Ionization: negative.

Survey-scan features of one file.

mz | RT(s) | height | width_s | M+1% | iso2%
485.281 | 817 | 5.7e1 | 5 | - | -
485.292 | 837 | 5.2e1 | 12 | - | -
117.929 | 858 | 4.9e1 | 62 | - | -
144.926 | 875 | 4.9e1 | 10 | - | -
405.274 | 877 | 5.3e1 | 6 | - | -
325.190 | 888 | 4.9e1 | 16 | - | -
134.896 | 891 | 7.1e1 | 53 | - | -
805.481 | 896 | 2.4e2 | 10 | - | -
806.487 | 900 | 1.2e2 | 8 | 36 | -
199.855 | 902 | 7.5e1 | 22 | - | -
405.272 | 902 | 9.3e1 | 17 | - | -
806.485 | 904 | 5.2e1 | 7 | - | -
691.538 | 906 | 5.3e1 | 14 | - | -
759.474 | 907 | 9.7e1 | 8 | - | -
967.575 | 907 | 6.7e1 | 6 | - | -
777.486 | 907 | 6.3e1 | 6 | 52 | -
807.498 | 909 | 5.2e1 | 5 | 64 | -
125.929 | 911 | 6.5e1 | 43 | - | -
405.270 | 912 | 1.2e2 | 13 | - | -
134.896 | 913 | 8.5e1 | 41 | - | -
405.275 | 918 | 1.2e2 | 6 | - | -
759.480 | 919 | 7.4e1 | 7 | 48 | -
144.925 | 920 | 6.7e1 | 36 | - | -
216.856 | 921 | 5.9e1 | 23 | - | -
116.925 | 923 | 4.0e2 | 159 | - | -
791.499 | 926 | 1.3e2 | 7 | 53 | -
199.853 | 928 | 1.1e2 | 31 | - | -
114.936 | 933 | 4.9e1 | 47 | - | -
144.925 | 934 | 7.2e1 | 16 | - | -
125.931 | 934 | 6.0e1 | 8 | - | -
691.550 | 935 | 9.2e1 | 7 | - | -
216.857 | 938 | 5.7e1 | 29 | - | -
113.927 | 938 | 4.9e1 | 6 | - | -
117.927 | 941 | 1.0e2 | 97 | - | -
200.859 | 946 | 1.2e2 | 26 | - | -
405.271 | 950 | 1.4e2 | 58 | - | -
355.161 | 950 | 6.0e1 | 8 | - | -
833.513 | 950 | 8.3e1 | 6 | 48 | -
144.924 | 951 | 4.9e1 | 7 | - | -
100.932 | 955 | 2.5e2 | 172 | - | -
113.927 | 958 | 5.6e1 | 64 | - | -
467.323 | 959 | 1.1e2 | 9 | 31 | -
692.546 | 959 | 7.6e1 | 6 | - | -
199.853 | 962 | 1.2e2 | 53 | - | -
645.538 | 968 | 5.0e1 | 3 | - | -
691.541 | 970 | 1.4e2 | 28 | - | -
481.343 | 973 | 5.0e1 | 4 | - | -
200.859 | 974 | 1.6e2 | 40 | - | -
683.512 | 976 | 2.9e2 | 14 | 49 | -
115.916 | 979 | 4.9e2 | 178 | - | -
572.436 | 982 | 2.8e2 | 15 | 42 | -
405.272 | 982 | 1.2e2 | 22 | 24 | -
645.534 | 986 | 8.0e1 | 8 | - | -
423.332 | 986 | 7.7e1 | 4 | - | -
495.317 | 987 | 1.7e2 | 6 | 34 | -
101.933 | 988 | 6.2e1 | 77 | - | -
200.859 | 992 | 1.4e2 | 70 | - | -
200.857 | 993 | 1.3e2 | 7 | - | -
523.343 | 993 | 5.5e1 | 5 | - | -
451.321 | 995 | 1.1e3 | 4 | 35 | -
693.540 | 995 | 5.5e1 | 18 | - | -
683.510 | 996 | 7.3e1 | 13 | - | -
467.353 | 997 | 9.2e1 | 4 | - | -
683.501 | 1010 | 6.7e1 | 9 | - | -
693.547 | 1011 | 8.6e1 | 22 | - | -
681.512 | 1012 | 5.2e1 | 4 | - | -
405.272 | 1014 | 1.2e2 | 20 | - | -
199.854 | 1014 | 7.3e1 | 11 | - | -
437.344 | 1015 | 5.0e2 | 4 | 31 | 7
646.538 | 1015 | 5.9e1 | 19 | - | -
692.545 | 1017 | 2.1e2 | 31 | - | -
681.516 | 1017 | 6.1e1 | 7 | - | -
791.499 | 1019 | 8.7e2 | 3 | 42 | 13
719.443 | 1019 | 1.3e2 | 3 | 53 | -
745.493 | 1019 | 5.8e1 | 3 | - | -
679.409 | 1019 | 1.1e2 | 4 | - | -
781.474 | 1019 | 6.4e1 | 4 | - | -
683.518 | 1023 | 5.8e1 | 5 | - | -
465.335 | 1023 | 1.9e3 | 3 | 37 | 8
697.525 | 1024 | 7.4e1 | 5 | 55 | -
479.321 | 1025 | 2.8e2 | 4 | 30 | -
699.504 | 1025 | 6.6e1 | 8 | - | -
645.541 | 1026 | 1.3e2 | 3 | - | -
199.854 | 1027 | 9.5e1 | 4 | - | -
234.824 | 1027 | 5.1e1 | 11 | - | -
481.335 | 1030 | 2.7e2 | 8 | 33 | -
693.543 | 1030 | 9.6e1 | 21 | - | -
113.927 | 1030 | 5.1e1 | 54 | - | -
683.503 | 1031 | 6.0e1 | 5 | - | -
451.357 | 1031 | 6.7e2 | 3 | 34 | -
112.986 | 1031 | 1.4e2 | 91 | - | -
144.925 | 1033 | 6.0e1 | 34 | - | -
466.343 | 1034 | 5.7e1 | 7 | - | -
669.527 | 1034 | 2.7e2 | 7 | 57 | -
199.854 | 1034 | 8.5e1 | 16 | - | -
479.351 | 1036 | 1.6e2 | 3 | - | -
692.543 | 1037 | 2.3e2 | 30 | - | -
645.533 | 1038 | 1.4e2 | 30 | 55 | 26
681.514 | 1041 | 8.8e1 | 12 | - | -
697.519 | 1043 | 1.0e2 | 4 | - | -
